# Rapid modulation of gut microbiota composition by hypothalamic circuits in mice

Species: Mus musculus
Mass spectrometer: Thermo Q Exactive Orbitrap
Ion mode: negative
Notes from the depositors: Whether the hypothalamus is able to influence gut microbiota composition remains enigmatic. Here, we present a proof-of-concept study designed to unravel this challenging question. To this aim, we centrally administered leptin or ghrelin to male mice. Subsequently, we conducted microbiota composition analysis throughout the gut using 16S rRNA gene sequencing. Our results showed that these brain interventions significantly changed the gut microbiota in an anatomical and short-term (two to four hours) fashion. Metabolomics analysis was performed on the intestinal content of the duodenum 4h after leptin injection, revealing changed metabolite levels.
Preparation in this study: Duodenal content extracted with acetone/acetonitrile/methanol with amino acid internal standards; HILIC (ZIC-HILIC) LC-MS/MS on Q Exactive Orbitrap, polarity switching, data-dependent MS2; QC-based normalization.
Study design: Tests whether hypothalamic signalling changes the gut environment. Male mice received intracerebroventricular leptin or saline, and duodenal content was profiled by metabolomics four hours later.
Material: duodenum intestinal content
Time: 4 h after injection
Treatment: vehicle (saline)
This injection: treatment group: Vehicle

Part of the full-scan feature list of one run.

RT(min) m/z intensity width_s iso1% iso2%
7.33 592.3634 2.6e5 20 65 -
7.33 214.0574 2.1e5 10 - -
7.33 200.9952 1.2e5 13 - -
7.33 293.1763 3.6e4 26 - -
7.38 303.0500 8.0e5 13 - -
7.38 112.9891 5.2e5 49 6 8
7.38 782.3683 4.0e5 13 - -
7.38 85.0300 3.4e5 59 - -
7.38 160.0448 3.3e5 33 - -
7.38 230.9877 3.0e5 10 - -
7.38 305.0468 2.7e5 13 - -
7.38 130.0522 2.5e5 65 - -
7.38 73.0296 2.3e5 39 - -
7.38 205.0358 1.8e5 49 - -
7.38 227.0235 1.7e5 16 - -
7.38 91.0098 1.4e5 33 - -
7.38 154.0157 1.4e5 52 - -
7.38 146.0470 1.3e5 75 - -
7.38 161.0468 1.2e5 69 - -
7.38 172.0264 1.1e5 52 - -
7.38 138.0209 9.6e4 55 - -
7.38 265.0560 8.7e4 20 - -
7.38 222.0270 6.9e4 29 - -
7.38 91.0213 4.9e4 26 - -
7.38 325.2386 4.8e4 33 - -
7.38 164.0520 4.2e4 13 - -
7.44 146.0293 8.1e5 66 19 8
7.44 111.0101 6.8e5 29 10 -
7.44 124.9256 6.2e5 13 - -
7.44 126.9236 5.6e5 13 - -
7.44 145.0154 5.1e5 39 - -
7.44 252.9355 4.7e5 13 - -
7.44 254.9333 4.3e5 13 - -
7.44 241.9801 3.7e5 23 - -
7.44 297.1272 3.5e5 13 - -
7.44 430.0112 2.3e5 13 - -
7.44 249.0073 1.9e5 10 - -
7.44 103.0048 1.5e5 59 - -
7.44 466.1750 1.2e5 13 - -
7.44 360.1960 1.2e5 20 - -
7.44 474.0442 1.1e5 13 - -
7.44 145.0631 9.9e4 23 - -
7.44 158.0834 9.2e4 62 - -
7.44 375.2756 8.7e4 46 - -
7.44 94.0054 8.0e4 46 - -
7.44 327.2333 7.8e4 23 - -
7.44 116.9085 7.1e4 29 - -
7.44 96.9610 7.0e4 29 - -
7.44 187.0985 5.5e4 26 - -
7.44 84.9436 5.4e4 29 - -
7.44 124.0416 5.0e4 23 - -
7.44 122.0261 4.2e4 29 - -
7.44 194.0831 4.2e4 29 - -
7.44 115.0414 3.7e4 26 - -
7.49 503.1779 7.4e5 13 - -
7.49 128.9343 7.1e5 55 - -
7.49 135.9722 6.2e5 52 - -
7.49 222.7654 5.5e5 13 - -
7.49 152.9875 5.3e5 20 - -
7.49 224.7634 5.1e5 13 - -
7.49 331.0343 4.6e5 13 - -
7.49 176.8182 4.6e5 13 - -
7.49 256.0594 4.3e5 13 - -
7.49 139.0083 4.3e5 13 - -
7.49 154.9998 4.1e5 52 - -
7.49 220.0831 4.1e5 13 - -
7.49 318.9630 4.0e5 33 - -
7.49 71.0139 3.5e5 26 - -
7.49 80.9654 3.2e5 10 - -
7.49 91.0275 3.0e5 52 - -
7.49 180.8138 2.9e5 16 - -
7.49 169.0517 2.8e5 52 - -
7.49 210.0447 1.9e5 13 - -
7.49 78.9166 1.7e5 16 - -
7.49 101.0254 1.7e5 65 - -
7.49 258.0561 1.4e5 20 - -
7.49 340.2246 1.3e5 13 - -
7.49 61.9865 1.2e5 42 - -
7.49 221.0016 1.0e5 20 - -
7.49 137.0368 1.0e5 42 - -
7.49 354.9214 8.7e4 29 - -
7.49 177.0415 8.6e4 29 - -
7.49 127.0162 8.3e4 59 - -
7.49 162.9836 8.2e4 56 - -
7.49 185.0231 7.2e4 26 - -
7.49 144.9246 7.2e4 33 - -
7.49 118.0173 6.5e4 46 - -
7.49 182.0467 6.4e4 29 - -
7.49 379.1073 6.4e4 13 - -
7.49 337.0411 6.1e4 29 - -
7.49 244.9855 5.9e4 26 - -
7.49 160.8980 3.8e4 26 - -
7.55 236.0051 8.0e5 52 11 -
7.55 178.8163 6.8e5 16 - -
7.55 277.0651 4.9e5 16 - -
7.55 305.0126 4.0e5 26 8 -
7.55 413.2771 3.7e5 13 - -
7.55 208.9864 3.7e5 49 - -
7.55 207.9948 3.2e5 13 - -
7.55 320.9599 2.7e5 33 - -
7.55 477.1757 2.0e5 13 - -
7.55 646.3295 1.7e5 13 - -
7.55 392.1199 1.5e5 29 - -
7.55 172.0990 9.5e4 52 - -
7.55 209.0133 9.4e4 49 - -
7.55 254.0017 9.1e4 13 - -
7.55 383.0467 8.2e4 26 - -
7.55 254.0262 7.7e4 13 - -
7.55 263.0408 6.9e4 39 - -
7.55 82.9465 6.5e4 49 - -
7.55 118.0523 6.4e4 29 - -
7.55 140.0366 6.2e4 26 - -
7.55 428.0970 6.2e4 23 - -
7.55 73.9707 5.7e4 29 - -
7.55 136.0528 4.7e4 29 - -
7.55 168.9821 3.7e4 29 - -
7.60 620.2939 4.1e5 10 - -
7.60 227.1407 3.4e5 16 - -
7.60 178.9782 7.6e4 29 - -
7.60 118.9053 6.7e4 29 - -
7.60 90.9903 5.3e4 56 - -
7.60 125.0369 4.9e4 33 - -
7.60 63.9925 4.6e4 29 - -
7.66 68.9958 7.0e5 26 - -
7.66 86.0001 7.0e5 55 - -
7.66 314.2086 2.3e5 29 - -
7.66 297.0463 2.0e5 42 - -
7.66 113.9902 1.9e5 55 - -
7.66 328.0346 1.6e5 20 - -
7.66 91.0286 1.3e5 52 - -
7.66 183.0053 1.2e5 29 - -
7.66 399.2755 1.1e5 69 - -
7.66 222.9922 1.1e5 16 - -
7.66 145.0518 9.5e4 59 - -
7.66 126.0209 9.4e4 46 - -
7.66 159.0674 7.1e4 29 - -
7.66 166.0156 6.5e4 16 - -
7.66 92.9755 6.5e4 59 - -
7.66 100.0048 6.1e4 49 - -
7.66 124.0165 5.9e4 29 - -
7.66 724.4870 5.4e4 13 - -
7.66 63.5051 4.2e4 13 - -
7.71 134.8664 8.0e5 29 - -
7.71 660.3433 6.7e5 10 - -
7.71 136.8644 4.3e5 29 - -
7.71 210.9838 2.7e5 59 - -
7.71 90.9810 2.5e5 95 - -
7.71 79.9571 1.6e5 10 - -
7.71 130.9312 1.3e5 56 - -
7.71 113.0006 1.1e5 52 - -
7.71 150.0363 1.0e5 62 - -
7.71 117.0571 7.9e4 52 - -
7.71 72.9933 6.5e4 52 - -
7.71 84.0096 6.0e4 52 - -
7.71 164.0476 5.8e4 33 - -
7.71 138.8613 5.7e4 26 - -
7.77 295.6091 4.4e5 19 - -
7.77 182.9975 2.0e5 33 - -
7.77 156.0062 7.4e4 29 - -
7.77 91.0184 5.2e4 46 - -
7.77 91.0220 4.7e4 39 - -
7.82 174.0178 8.3e5 10 - -
7.82 599.3206 8.3e5 10 - -
7.82 367.0522 8.0e5 13 - -
7.82 302.9681 7.7e5 13 - -
7.82 87.0092 7.5e5 13 - -
7.82 304.9649 4.3e5 13 - -
7.82 281.0514 4.1e5 36 - -
7.82 113.0258 3.2e5 26 - -
7.82 467.2984 2.3e5 13 - -
7.82 338.9264 2.3e5 16 - -
7.82 127.0050 1.4e5 26 - -
7.82 321.0458 1.0e5 23 - -
7.82 126.0322 7.3e4 66 - -
7.82 283.2632 6.8e4 26 - -
7.82 139.0050 6.5e4 56 - -
7.82 435.2752 5.3e4 53 - -
7.87 175.0388 4.9e5 16 - -
7.87 71.0139 4.5e5 29 - -
7.87 91.9907 3.0e5 16 - -
7.87 276.0361 2.4e5 23 - -
7.87 336.9291 2.1e5 16 - -
7.87 193.0362 9.2e4 36 - -
7.87 451.2691 8.7e4 26 - -
7.87 279.0353 7.4e4 26 - -
7.87 109.0420 5.4e4 62 - -
7.87 153.0318 4.8e4 49 - -
7.93 204.0307 7.4e5 10 - -
7.93 207.0517 4.0e5 26 - -
7.93 399.2616 3.7e5 16 - -
7.93 197.0132 3.7e5 36 - -
7.93 152.9969 2.9e5 62 - -
7.93 66.0097 2.8e5 52 - -
7.93 245.9843 2.2e5 23 - -
7.93 83.0255 1.9e5 55 - -
7.93 96.0099 1.6e5 39 - -
7.93 124.9563 1.6e5 19 - -
7.93 273.0200 1.4e5 52 - -
7.93 146.9398 1.0e5 52 - -
7.93 206.0464 9.8e4 52 - -
7.93 91.0145 9.4e4 29 - -
7.93 218.9654 9.3e4 55 - -
7.93 131.0726 7.7e4 52 - -
7.93 137.0256 6.1e4 62 - -
7.93 453.3052 5.7e4 20 - -
7.93 136.0358 4.9e4 30 - -
7.98 578.2467 4.0e5 10 - -
7.98 256.0593 3.4e5 13 - -
7.98 190.9293 2.7e5 20 - -
7.98 140.9873 2.0e5 49 - -
7.98 253.0314 1.5e5 23 - -
7.98 326.2085 1.4e5 10 - -
7.98 433.2456 1.2e5 20 - -
7.98 121.0056 9.7e4 52 - -
7.98 159.0312 8.8e4 26 - -
7.98 155.8752 8.4e4 29 - -
7.98 121.0307 8.4e4 36 - -
7.98 431.2321 7.4e4 23 - -
7.98 159.0673 5.6e4 20 - -
7.98 325.2385 5.5e4 17 - -
7.98 140.0365 4.5e4 17 - -
7.98 73.9707 4.2e4 13 - -
7.98 122.0260 4.1e4 20 - -
7.98 423.2753 4.0e4 27 - -
7.98 132.0137 3.4e4 43 - -
8.04 220.0831 4.7e5 23 - -
8.04 119.0362 2.6e5 62 - -
8.04 90.9863 5.5e4 59 - -
8.09 852.5788 7.1e5 10 - -
8.09 82.9614 3.7e5 13 - -
8.09 155.0110 2.6e5 13 - -
8.09 406.2348 8.3e4 13 - -
8.15 150.0241 3.2e5 13 - -
8.20 93.0088 8.0e5 23 - -
8.20 348.1931 2.5e5 17 - -
8.20 471.2822 5.4e4 17 - -
8.20 389.2041 4.8e4 10 - -
8.20 430.2758 3.2e4 17 - -
8.26 397.2457 6.8e5 13 20 -
8.26 627.3734 6.0e5 10 33 -
8.26 179.0571 4.6e5 17 - -
8.26 248.1143 3.3e5 23 - -
8.26 514.3237 2.4e5 13 - -
8.26 144.1041 1.9e5 23 - -
8.26 188.0936 1.8e5 29 - -
8.26 441.2715 1.4e5 13 - -
8.26 378.2036 8.9e4 36 - -
8.26 346.1986 8.5e4 20 - -
8.26 470.2980 7.3e4 49 - -
8.26 143.0361 3.2e4 43 - -
8.26 229.1558 3.1e4 20 - -
8.32 89.1763 1.2e5 13 - -
8.37 332.1649 3.2e5 17 - -
8.37 213.1250 2.4e5 16 - -
8.37 211.0940 1.0e5 23 - -
8.43 180.0167 6.9e5 10 - -
8.43 184.0754 3.8e5 23 - -
8.43 186.0725 1.3e5 20 - -
8.43 279.0836 1.3e5 17 - -
8.43 238.1299 9.5e4 26 - -
8.43 195.1012 8.9e4 17 - -
8.48 592.2255 2.3e5 19 - -
8.48 140.0114 1.1e5 26 - -
8.48 324.1927 1.0e5 10 - -
8.53 527.3190 7.9e5 13 - -
8.53 415.2199 4.7e5 10 - -
8.53 498.2912 4.3e5 19 27 -
8.53 119.0363 3.5e5 19 - -
8.53 344.2192 3.4e5 13 - -
8.53 237.0256 3.3e5 16 - -
8.53 383.2301 3.2e5 19 20 -
8.53 344.1830 3.1e5 10 - -
8.53 500.3087 2.9e5 16 - -
8.53 362.1754 2.9e5 13 - -
8.53 261.1241 2.8e5 13 27 -
8.53 440.2518 2.6e5 19 - -
8.53 656.3998 2.3e5 13 - -
8.53 486.2931 2.3e5 23 23 -
8.53 220.0830 2.2e5 19 - -
8.53 182.9829 2.2e5 19 - -
8.53 112.0530 1.9e5 26 - -
8.53 111.0101 1.7e5 19 - -
8.53 182.9976 1.7e5 84 - -
8.53 497.0757 1.5e5 13 - -
8.53 524.2982 1.5e5 16 - -
8.53 101.0255 1.4e5 19 - -
8.53 475.2182 1.4e5 10 - -
8.53 567.3522 1.3e5 10 - -
8.53 456.2828 1.3e5 19 24 -
8.53 268.0826 1.1e5 13 - -
8.53 544.3341 1.1e5 19 - -
8.53 255.0723 1.1e5 10 - -
8.53 571.3464 9.3e4 23 - -
8.53 406.1974 9.1e4 19 - -
8.53 482.2983 8.7e4 16 - -
8.53 555.3511 6.9e4 13 - -
8.53 134.0009 6.6e4 23 - -
8.53 269.0873 4.8e4 13 - -
8.53 488.2522 4.7e4 19 - -
8.53 121.0057 4.5e4 36 - -
8.53 194.0828 4.3e4 26 - -
8.59 322.1541 7.5e5 13 - -
8.59 349.1732 6.9e5 13 - -
8.59 154.9998 6.7e5 16 - -
8.59 358.1987 5.9e5 13 - -
8.59 415.2564 5.3e5 16 25 -
8.59 134.0189 5.0e5 16 - -
8.59 197.0132 4.7e5 16 - -
8.59 266.0879 4.6e5 19 - -
8.59 140.9874 4.3e5 23 - -
8.59 132.9931 4.1e5 45 - -
8.59 99.0096 3.4e5 19 - -
8.59 512.2684 3.3e5 16 36 -
8.59 82.9546 2.9e5 16 - -
8.59 71.0139 2.7e5 36 - -
8.59 145.0154 2.5e5 16 - -
8.59 135.9722 2.3e5 19 - -
8.59 236.0051 2.2e5 10 - -
8.59 191.0205 2.1e5 16 - -
8.59 147.0309 1.9e5 13 - -
8.59 169.0516 1.9e5 48 - -
8.59 213.0081 1.6e5 13 - -
8.59 276.0176 1.6e5 16 - -
8.59 454.2671 1.6e5 13 - -
8.59 182.9811 1.3e5 49 - -
8.59 439.1792 1.3e5 16 - -
8.59 557.3314 1.3e5 16 - -
8.59 187.9425 1.2e5 13 - -
8.59 83.0256 1.2e5 36 - -
8.59 433.2123 1.1e5 16 - -
8.59 461.2408 1.1e5 19 - -
8.59 229.0047 1.1e5 19 - -
8.59 232.9319 1.1e5 36 - -
8.59 457.2669 1.1e5 10 - -
8.59 124.9927 1.0e5 13 - -
8.59 403.2023 1.0e5 16 - -
8.59 528.3025 1.0e5 13 - -
8.59 138.0209 9.3e4 45 - -
8.59 273.0200 8.6e4 16 - -
8.59 182.0135 8.2e4 13 - -
8.59 528.2374 7.4e4 13 - -
8.59 128.9609 5.9e4 26 - -
8.59 120.0137 5.8e4 39 - -
8.59 502.2689 5.7e4 26 - -
8.59 182.0467 5.7e4 19 - -
8.59 137.0369 5.2e4 42 - -
8.59 159.0674 5.0e4 42 - -
8.59 162.9835 4.9e4 42 - -
8.59 156.0675 4.5e4 26 - -
8.59 165.0316 3.8e4 22 - -
8.59 100.0048 3.8e4 32 - -
8.59 192.0675 3.8e4 39 - -
8.59 124.0416 3.7e4 26 - -
8.59 118.0173 3.5e4 22 - -
8.59 158.0582 3.2e4 29 - -
8.64 400.1647 5.0e5 10 - -
8.64 68.9958 4.9e5 45 - -
8.64 464.2365 3.8e5 13 - -
8.64 442.2672 3.5e5 13 - -
8.64 468.2825 3.4e5 19 24 -
8.64 293.1506 2.7e5 16 - -
8.64 91.0276 2.6e5 36 - -
8.64 90.9806 2.5e5 26 - -
8.64 190.9294 2.4e5 23 - -
8.64 166.9948 1.9e5 49 - -
8.64 372.2143 1.6e5 29 - -
8.64 66.0098 1.5e5 19 - -
8.64 190.1093 1.0e5 19 - -
8.64 327.0939 9.8e4 16 - -
8.64 229.9376 7.1e4 33 - -
8.64 96.0100 6.4e4 39 - -
8.64 131.0726 6.3e4 39 - -
8.64 138.0322 5.9e4 36 - -
8.64 91.0126 5.4e4 22 - -
8.64 139.0049 5.3e4 39 - -
8.64 168.9822 5.0e4 16 - -
8.64 137.0256 4.5e4 36 - -
8.64 136.0528 4.0e4 16 - -
8.64 115.0414 4.0e4 23 - -
8.64 92.0351 3.3e4 19 - -
8.69 237.1015 5.2e5 13 - -
8.69 233.0969 3.5e5 19 - -
8.69 405.2147 3.0e5 19 - -
8.69 391.1989 2.6e5 13 - -
8.69 296.6173 2.6e5 23 - -
8.69 443.2513 2.2e5 26 - -
8.69 496.2733 1.9e5 19 - -
8.69 413.2407 1.5e5 19 - -
8.69 80.9656 1.4e5 22 - -
8.69 229.0063 1.1e5 33 - -
8.69 227.1408 9.4e4 26 - -
8.69 530.3188 8.2e4 19 - -
8.69 181.0188 7.8e4 16 - -
8.69 94.0122 6.3e4 42 - -
8.69 122.0260 4.8e4 32 - -
8.69 94.0054 4.4e4 26 - -
8.69 182.9229 3.3e4 29 - -
8.75 343.1990 8.1e5 10 - -
8.75 352.1648 6.0e5 13 - -
8.75 135.0325 3.6e5 45 - -
